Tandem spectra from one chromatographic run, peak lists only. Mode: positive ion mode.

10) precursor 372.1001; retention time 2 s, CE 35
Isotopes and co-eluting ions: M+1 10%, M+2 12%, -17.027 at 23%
low abundance (≤ 8 %): m/z 268.0004,300.0633
less abundant (8–33 %): m/z 74.0464,74.0505,92.0570,92.0608,268.9792,269.9793,355.0710
abundant (> 33 %): m/z 73.0472,91.0578,285.0108,286.0109,356.0720

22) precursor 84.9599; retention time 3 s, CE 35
abundant (> 33 %): m/z 51.8250,64.8154,66.1573,67.9030,68.0486,75.5119

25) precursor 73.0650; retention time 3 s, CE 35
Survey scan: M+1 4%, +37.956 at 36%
abundant (> 33 %): m/z 55.0544,73.0651

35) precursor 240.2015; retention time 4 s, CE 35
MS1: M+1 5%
abundant (> 33 %): m/z 58.9947,81.9402,149.9814,149.9965,150.0042,191.9927,201.0613,224.2383,240.2023

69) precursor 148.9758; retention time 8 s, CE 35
low abundance (≤ 8 %): m/z 54.8986,59.0598,80.8918,106.9924
less abundant (8–33 %): m/z 56.9650,60.9868,78.9975,111.0236,125.0027
abundant (> 33 %): m/z 84.9602,97.0081

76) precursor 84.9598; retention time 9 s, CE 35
abundant (> 33 %): m/z 51.8200,55.6140,59.4686,67.0544,74.0661

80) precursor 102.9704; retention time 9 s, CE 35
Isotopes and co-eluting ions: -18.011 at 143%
less abundant (8–33 %): m/z 55.1816,95.6008,100.0584
abundant (> 33 %): m/z 56.9650,84.9600

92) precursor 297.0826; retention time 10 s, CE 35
less abundant (8–33 %): m/z 137.9276,168.8248,172.8896,202.9458,225.0435,227.0218,249.0858,265.0202,268.9778
abundant (> 33 %): m/z 73.0473,91.0575,267.0000,281.0523,283.0316

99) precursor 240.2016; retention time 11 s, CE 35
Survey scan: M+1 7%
abundant (> 33 %): m/z 99.0679,104.9405,110.9163,240.2032

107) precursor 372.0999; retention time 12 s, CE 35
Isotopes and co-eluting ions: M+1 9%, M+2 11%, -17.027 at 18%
low abundance (≤ 8 %): m/z 75.0261,300.0634,355.0714
less abundant (8–33 %): m/z 74.0468,74.0505,92.0570,92.0607,268.9796,269.9792
abundant (> 33 %): m/z 73.0472,91.0578,285.0107,286.0108,356.0718

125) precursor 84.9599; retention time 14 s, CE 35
abundant (> 33 %): m/z 50.2121,52.4874,56.2473,60.8601,61.1668,63.8463,73.5566,80.4094

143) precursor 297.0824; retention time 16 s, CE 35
less abundant (8–33 %): m/z 102.1202,124.1424,129.8603,167.8951,220.8586,223.0275,225.0439,229.8847,287.0323
abundant (> 33 %): m/z 73.0472,91.0576,266.9998,281.0519,283.0314

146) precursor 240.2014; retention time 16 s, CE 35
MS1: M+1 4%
abundant (> 33 %): m/z 50.0755,52.5245,54.1794,60.9157,69.2836,90.1932,90.3185,90.5107,91.2099,157.3633,171.7587,173.5457,181.0671

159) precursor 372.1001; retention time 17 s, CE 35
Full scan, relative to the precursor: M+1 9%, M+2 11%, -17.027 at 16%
low abundance (≤ 8 %): m/z 268.0000,300.0631,355.0712
less abundant (8–33 %): m/z 74.0468,74.0506,92.0571,92.0608,268.9795,269.9790
abundant (> 33 %): m/z 73.0472,91.0578,285.0107,286.0107,356.0717

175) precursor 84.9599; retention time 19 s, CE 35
abundant (> 33 %): m/z 55.7965,66.5075,70.6219

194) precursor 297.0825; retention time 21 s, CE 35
less abundant (8–33 %): m/z 69.0614,225.0440,250.9105,261.8651,265.0210
abundant (> 33 %): m/z 73.0472,91.0577,267.0000,281.0519,283.0313

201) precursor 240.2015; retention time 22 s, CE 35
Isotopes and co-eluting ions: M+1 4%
abundant (> 33 %): m/z 51.8350,70.0526,73.4643,76.2275,76.2929,77.1558,84.7836,95.4106,107.6982,139.9339,174.8212

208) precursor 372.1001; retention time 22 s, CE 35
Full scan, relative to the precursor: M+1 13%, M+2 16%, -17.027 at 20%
low abundance (≤ 8 %): m/z 267.9995
less abundant (8–33 %): m/z 74.0468,74.0505,92.0571,92.0608,268.9796,269.9796,355.0717
abundant (> 33 %): m/z 73.0472,91.0579,285.0110,286.0109,356.0721

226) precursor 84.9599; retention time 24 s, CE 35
abundant (> 33 %): m/z 56.0923,56.9650,71.9212

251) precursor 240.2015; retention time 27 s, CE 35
abundant (> 33 %): m/z 81.0643,114.0582,124.1299,150.0271,172.8182

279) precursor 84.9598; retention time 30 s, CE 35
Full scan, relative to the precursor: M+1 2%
abundant (> 33 %): m/z 56.9650,60.7064,67.9497,70.2349

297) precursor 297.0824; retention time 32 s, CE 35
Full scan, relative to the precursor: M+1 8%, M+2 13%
less abundant (8–33 %): m/z 113.1133,159.1348,250.2649,265.0203,268.2046
abundant (> 33 %): m/z 73.0472,91.0576,225.0436,267.0006,281.0519,283.0316

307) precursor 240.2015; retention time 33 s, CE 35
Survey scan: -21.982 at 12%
abundant (> 33 %): m/z 72.0811,89.1076,149.9715,149.9798,149.9967

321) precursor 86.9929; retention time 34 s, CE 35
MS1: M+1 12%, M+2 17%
abundant (> 33 %): m/z 60.0533,60.0830,66.0712,69.0703,76.0711

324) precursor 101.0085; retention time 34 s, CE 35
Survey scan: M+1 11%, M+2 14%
abundant (> 33 %): m/z 50.2498,55.0545,59.0494,64.0234,71.4864,71.5677,73.2857,80.6667,81.6093

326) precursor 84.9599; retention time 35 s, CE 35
abundant (> 33 %): m/z 55.9637,56.9651,58.1914,70.9472,79.3421

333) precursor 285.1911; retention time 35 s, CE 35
less abundant (8–33 %): m/z 90.9769,133.0374,169.0755,224.7655
abundant (> 33 %): m/z 80.9483

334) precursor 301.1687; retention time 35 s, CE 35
low abundance (≤ 8 %): m/z 99.0439,155.1410,159.9354,164.9235,170.1951
less abundant (8–33 %): m/z 72.0812,96.9221,204.9227,254.9004
abundant (> 33 %): m/z 164.9307,186.9125

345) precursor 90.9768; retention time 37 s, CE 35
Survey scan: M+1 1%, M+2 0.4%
less abundant (8–33 %): m/z 51.8449,53.4602,54.4916,65.5289,71.5762,72.8990
abundant (> 33 %): m/z 62.9821

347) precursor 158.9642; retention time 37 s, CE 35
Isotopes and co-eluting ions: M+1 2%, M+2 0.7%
abundant (> 33 %): m/z 90.9772

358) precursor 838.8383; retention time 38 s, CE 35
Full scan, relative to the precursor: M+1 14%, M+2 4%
less abundant (8–33 %): m/z 82.9453,90.9772,98.9194,122.9247,158.9647,206.8946,216.9236,234.8947,430.9159
abundant (> 33 %): m/z 80.9483,96.9222,112.8962,114.8936,226.9523

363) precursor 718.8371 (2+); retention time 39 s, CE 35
less abundant (8–33 %): m/z 80.9482,98.9193,222.8686,232.8975,244.8716,270.7985,272.7953,302.8299,398.7421,456.7013,466.7304
abundant (> 33 %): m/z 96.9222,112.8962,114.8934

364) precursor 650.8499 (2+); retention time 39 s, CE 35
less abundant (8–33 %): m/z 80.9482,82.9451,98.9193,222.8689,232.8970,244.8715,270.7985,272.7952,302.8302,398.7423,456.7011
abundant (> 33 %): m/z 96.9222,112.8962,114.8936

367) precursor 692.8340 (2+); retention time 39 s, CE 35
less abundant (8–33 %): m/z 80.9483,114.8935,196.8655,254.8245,256.8215,272.7957,274.7928,304.8274,390.7105,448.6690,508.6267
abundant (> 33 %): m/z 96.9223,98.9194,112.8962

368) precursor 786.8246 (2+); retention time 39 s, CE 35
less abundant (8–33 %): m/z 196.8657,254.8251,550.6092,552.6064,668.5265
abundant (> 33 %): m/z 80.9483,82.9453,96.9223,112.8962,114.8936,198.8623,256.8215,258.8187,434.6915

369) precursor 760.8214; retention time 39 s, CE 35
low abundance (≤ 8 %): m/z 152.0956,180.8379,216.9216,245.2550,308.9476,606.4097
less abundant (8–33 %): m/z 80.9480,98.9191,116.8916,137.9242,244.8708
abundant (> 33 %): m/z 96.9222,112.8962,114.8936

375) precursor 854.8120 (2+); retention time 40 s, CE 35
less abundant (8–33 %): m/z 52.2445,58.0308,77.6668,110.6610,149.9934,212.5532,535.3481,555.9149,726.8801,1039.8691,1139.5618
abundant (> 33 %): m/z 96.9221,112.8962,114.8931

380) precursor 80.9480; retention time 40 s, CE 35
less abundant (8–33 %): m/z 53.0388
abundant (> 33 %): m/z 79.0545,80.9483

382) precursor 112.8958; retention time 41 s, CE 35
less abundant (8–33 %): m/z 77.0013
abundant (> 33 %): m/z 67.0545,95.0858

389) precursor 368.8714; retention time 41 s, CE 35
abundant (> 33 %): m/z 57.8583,58.8439,64.4443,71.7121,76.3093,84.6613,114.3070,117.7124,118.0354,150.4617,173.5362,230.4670

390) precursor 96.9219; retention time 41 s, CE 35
abundant (> 33 %): m/z 50.8413,56.0275,56.2855,61.1583

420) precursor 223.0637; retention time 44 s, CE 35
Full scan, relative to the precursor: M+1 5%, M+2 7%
abundant (> 33 %): m/z 112.0512

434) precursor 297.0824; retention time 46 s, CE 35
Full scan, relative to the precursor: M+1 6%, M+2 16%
less abundant (8–33 %): m/z 71.0262,84.0283,130.9216,225.0436,257.1352,265.0211,291.7765
abundant (> 33 %): m/z 73.0473,91.0576,267.0002,281.0524,283.0310

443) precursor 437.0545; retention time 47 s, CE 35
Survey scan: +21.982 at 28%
abundant (> 33 %): m/z 68.0644,89.9244,98.0261,149.9725,149.9804,149.9989,150.0083,182.7789,192.0245,232.0008,287.0946

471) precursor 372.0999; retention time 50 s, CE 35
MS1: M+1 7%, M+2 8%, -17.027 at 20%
low abundance (≤ 8 %): m/z 136.0620,300.0635
less abundant (8–33 %): m/z 74.0469,74.0506,92.0572,92.0609,268.9794,269.9794,355.0713
abundant (> 33 %): m/z 73.0472,91.0578,285.0107,286.0107,356.0720

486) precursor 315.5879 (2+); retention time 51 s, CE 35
low abundance (≤ 8 %): m/z 97.0289,137.0657,168.1025,248.0693,283.1065
less abundant (8–33 %): m/z 84.0812,150.0919,266.0799,348.0719
abundant (> 33 %): m/z 72.0812,136.0624

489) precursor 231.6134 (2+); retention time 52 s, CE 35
low abundance (≤ 8 %): m/z 70.0656,84.0813,90.0554,129.0746,153.1030,239.1033
less abundant (8–33 %): m/z 84.0450,173.0927,199.1085,244.1301,262.1408,302.1357
abundant (> 33 %): m/z 82.0656,128.0712

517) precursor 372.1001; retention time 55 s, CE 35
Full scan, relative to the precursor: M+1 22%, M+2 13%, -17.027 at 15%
low abundance (≤ 8 %): m/z 167.0559,300.0627,355.0716
less abundant (8–33 %): m/z 74.0468,74.0505,92.0573,92.0610,268.9790,269.9795
abundant (> 33 %): m/z 73.0472,91.0578,285.0107,286.0108,356.0718

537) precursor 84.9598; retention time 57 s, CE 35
abundant (> 33 %): m/z 54.3150,61.3253,76.8423

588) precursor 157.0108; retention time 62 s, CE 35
low abundance (≤ 8 %): m/z 61.0110
less abundant (8–33 %): m/z 63.9981
abundant (> 33 %): m/z 79.0217

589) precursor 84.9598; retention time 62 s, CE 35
abundant (> 33 %): m/z 53.2266,64.6340

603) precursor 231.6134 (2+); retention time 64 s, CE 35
low abundance (≤ 8 %): m/z 84.0449,90.0554,129.0745,153.1026,191.1030,193.0978,239.1035
less abundant (8–33 %): m/z 173.0927,199.1084,244.1299,262.1408,302.1364
abundant (> 33 %): m/z 82.0656,128.0712

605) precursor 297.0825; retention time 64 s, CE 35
less abundant (8–33 %): m/z 79.0214,106.1017,115.0198,194.1913,225.0431,225.8549,265.0208
abundant (> 33 %): m/z 73.0472,91.0577,266.9998,281.0521,283.0312

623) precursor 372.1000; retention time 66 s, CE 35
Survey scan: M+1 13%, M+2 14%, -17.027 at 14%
low abundance (≤ 8 %): m/z 92.0611,267.9995,300.0636
less abundant (8–33 %): m/z 74.0468,74.0505,92.0573,268.9795,269.9790,355.0710
abundant (> 33 %): m/z 73.0472,91.0578,285.0108,286.0109,356.0717

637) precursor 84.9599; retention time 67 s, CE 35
abundant (> 33 %): m/z 69.3031

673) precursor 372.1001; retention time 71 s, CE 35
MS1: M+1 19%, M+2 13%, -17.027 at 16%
low abundance (≤ 8 %): m/z 61.0108,300.0639
less abundant (8–33 %): m/z 74.0468,74.0505,92.0574,92.0612,268.9795,269.9798,355.0709
abundant (> 33 %): m/z 73.0472,91.0579,285.0108,286.0109,356.0718

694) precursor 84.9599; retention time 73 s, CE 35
abundant (> 33 %): m/z 52.5071,55.6877,56.2703,56.9650,67.4695,69.7156

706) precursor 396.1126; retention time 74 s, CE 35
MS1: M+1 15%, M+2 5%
abundant (> 33 %): m/z 174.0393

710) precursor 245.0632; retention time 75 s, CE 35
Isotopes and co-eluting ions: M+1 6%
low abundance (≤ 8 %): m/z 58.0113,83.9568
less abundant (8–33 %): m/z 226.1193
abundant (> 33 %): m/z 245.0643

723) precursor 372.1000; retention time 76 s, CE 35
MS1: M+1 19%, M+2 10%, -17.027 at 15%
low abundance (≤ 8 %): m/z 267.9996,300.0635
less abundant (8–33 %): m/z 74.0468,74.0505,92.0571,92.0609,268.9795,269.9789,355.0711
abundant (> 33 %): m/z 73.0472,91.0579,285.0107,286.0108,356.0720

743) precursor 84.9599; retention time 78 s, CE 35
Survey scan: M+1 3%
abundant (> 33 %): m/z 54.2900,61.0757,72.8635,73.5799

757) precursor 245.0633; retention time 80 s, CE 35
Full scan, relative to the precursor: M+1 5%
less abundant (8–33 %): m/z 52.3596,56.4758,62.8017,76.4265,98.1449,113.1012,150.5275,160.7543
abundant (> 33 %): m/z 245.0635

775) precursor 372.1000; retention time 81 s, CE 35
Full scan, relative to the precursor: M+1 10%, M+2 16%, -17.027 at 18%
low abundance (≤ 8 %): m/z 61.0107,300.0625
less abundant (8–33 %): m/z 74.0468,74.0505,92.0571,92.0610,268.9789,269.9791,355.0719
abundant (> 33 %): m/z 73.0472,91.0578,285.0108,286.0109,356.0718

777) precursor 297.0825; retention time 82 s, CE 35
less abundant (8–33 %): m/z 91.0578,120.0370,220.9944,225.0436,265.0197
abundant (> 33 %): m/z 73.0472,267.0003,281.0527,283.0314

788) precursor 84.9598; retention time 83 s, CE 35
abundant (> 33 %): m/z 55.3644,58.7238,65.8562,66.1904,74.0641,75.8814,83.1680

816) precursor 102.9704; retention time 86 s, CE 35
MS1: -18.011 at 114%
less abundant (8–33 %): m/z 51.5641,58.5021,58.5090,59.1671,59.7431,61.2807,72.3494,78.0021,90.3584
abundant (> 33 %): m/z 56.9651,84.9600

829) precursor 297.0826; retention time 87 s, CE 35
less abundant (8–33 %): m/z 76.9082,80.0190,89.0710,90.0797,99.0539,225.0439
abundant (> 33 %): m/z 73.0473,91.0576,266.9996,281.0518,283.0317

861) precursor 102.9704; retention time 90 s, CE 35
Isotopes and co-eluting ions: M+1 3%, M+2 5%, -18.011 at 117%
less abundant (8–33 %): m/z 61.3776
abundant (> 33 %): m/z 56.5258,56.9650,64.0694,84.9600

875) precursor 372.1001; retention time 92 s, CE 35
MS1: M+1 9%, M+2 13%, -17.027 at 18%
low abundance (≤ 8 %): m/z 300.0634
less abundant (8–33 %): m/z 74.0469,74.0505,92.0572,92.0610,268.9792,269.9791,355.0711
abundant (> 33 %): m/z 73.0472,91.0578,285.0106,286.0105,356.0719

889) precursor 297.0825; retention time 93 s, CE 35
low abundance (≤ 8 %): m/z 211.2569
less abundant (8–33 %): m/z 53.9371,178.0961,225.0438,265.0215
abundant (> 33 %): m/z 73.0472,91.0576,267.0000,281.0525,283.0317

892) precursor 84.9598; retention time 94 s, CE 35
abundant (> 33 %): m/z 50.1993,53.4292,53.8819,54.1362,62.2706,80.0965

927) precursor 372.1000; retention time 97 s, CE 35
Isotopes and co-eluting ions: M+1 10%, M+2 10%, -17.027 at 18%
low abundance (≤ 8 %): m/z 75.0261,300.0638
less abundant (8–33 %): m/z 74.0468,74.0505,92.0571,92.0608,268.9793,269.9791,355.0714
abundant (> 33 %): m/z 73.0472,91.0578,285.0107,286.0107,356.0716

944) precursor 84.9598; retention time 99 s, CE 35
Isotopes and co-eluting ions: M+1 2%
abundant (> 33 %): m/z 53.2533,56.9651,66.3132,67.0369

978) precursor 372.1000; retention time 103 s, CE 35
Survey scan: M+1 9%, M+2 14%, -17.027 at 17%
low abundance (≤ 8 %): m/z 268.0007,300.0640
less abundant (8–33 %): m/z 74.0468,74.0506,92.0571,92.0608,268.9795,269.9797,355.0705
abundant (> 33 %): m/z 73.0472,91.0579,285.0108,286.0108,356.0719

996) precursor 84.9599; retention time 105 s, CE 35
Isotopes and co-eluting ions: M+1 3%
abundant (> 33 %): m/z 50.5603,52.3197,54.2793,55.1149,62.1235,64.1154

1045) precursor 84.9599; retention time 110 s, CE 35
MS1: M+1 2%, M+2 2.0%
abundant (> 33 %): m/z 63.9627,69.2895,69.4098,70.1942,70.4583

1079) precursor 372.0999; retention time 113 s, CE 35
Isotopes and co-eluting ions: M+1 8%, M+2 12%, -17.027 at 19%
low abundance (≤ 8 %): m/z 267.9999,300.0638,355.0711
less abundant (8–33 %): m/z 74.0464,74.0505,92.0570,92.0607,268.9792,269.9793
abundant (> 33 %): m/z 73.0472,91.0578,285.0108,286.0108,356.0716

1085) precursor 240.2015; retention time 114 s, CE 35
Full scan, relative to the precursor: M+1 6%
abundant (> 33 %): m/z 61.4487,68.7271,73.0471,90.2190,90.4317,108.4993,201.3739,220.1694

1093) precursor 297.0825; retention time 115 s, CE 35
less abundant (8–33 %): m/z 61.0106,63.9926,88.0859,91.0606,109.9181,129.9924,165.0183,225.0440,265.0215
abundant (> 33 %): m/z 73.0472,91.0580,267.0000,281.0517,283.0314

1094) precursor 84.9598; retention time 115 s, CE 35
abundant (> 33 %): m/z 56.7862,61.6365,63.9144,66.0987,67.3319,71.2373,74.5329,75.4603

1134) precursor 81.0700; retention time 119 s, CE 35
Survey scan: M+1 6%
abundant (> 33 %): m/z 79.0545,81.0703

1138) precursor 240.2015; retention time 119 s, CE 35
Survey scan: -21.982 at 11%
abundant (> 33 %): m/z 62.9616,76.9474,112.0224,162.9612,171.8746,182.9729,214.8134,233.9079,240.2026

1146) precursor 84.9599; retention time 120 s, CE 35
abundant (> 33 %): m/z 66.8007,70.1435

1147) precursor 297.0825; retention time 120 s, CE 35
low abundance (≤ 8 %): m/z 58.8945,214.0491
less abundant (8–33 %): m/z 86.1153,132.8505,208.0150,209.0124,225.0437,227.0230
abundant (> 33 %): m/z 73.0472,91.0576,266.9999,281.0527,283.0314

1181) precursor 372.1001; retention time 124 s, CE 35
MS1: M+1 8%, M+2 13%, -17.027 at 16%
low abundance (≤ 8 %): m/z 268.0002,300.0626
less abundant (8–33 %): m/z 74.0468,74.0505,92.0571,92.0609,268.9793,269.9795,355.0707
abundant (> 33 %): m/z 73.0472,91.0578,285.0107,286.0107,356.0717

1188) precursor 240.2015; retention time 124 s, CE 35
abundant (> 33 %): m/z 75.8910,118.8719,206.9724,206.9833

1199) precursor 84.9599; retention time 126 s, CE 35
abundant (> 33 %): m/z 50.0613,51.1948,56.4725,58.8862

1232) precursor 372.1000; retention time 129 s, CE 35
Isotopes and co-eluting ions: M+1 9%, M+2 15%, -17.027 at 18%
low abundance (≤ 8 %): m/z 92.0607,268.0002,300.0636,355.0710
less abundant (8–33 %): m/z 74.0468,74.0505,92.0571,268.9795,269.9793
abundant (> 33 %): m/z 73.0472,91.0578,285.0107,286.0106,356.0717

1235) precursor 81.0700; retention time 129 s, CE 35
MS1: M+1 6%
abundant (> 33 %): m/z 79.0545,81.0703

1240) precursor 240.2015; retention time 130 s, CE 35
abundant (> 33 %): m/z 54.2932,61.8688,65.1446,65.7161,111.4223,194.4909,219.4229,240.2023

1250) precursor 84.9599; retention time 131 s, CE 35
abundant (> 33 %): m/z 54.3087,58.5614,63.8681,72.8214,73.6546

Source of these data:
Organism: Vibrio cholerae
Mass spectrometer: Thermo Fusion Orbitrap
Strain: N16961 background
Method: rp pos
Material: bacterial cells
Run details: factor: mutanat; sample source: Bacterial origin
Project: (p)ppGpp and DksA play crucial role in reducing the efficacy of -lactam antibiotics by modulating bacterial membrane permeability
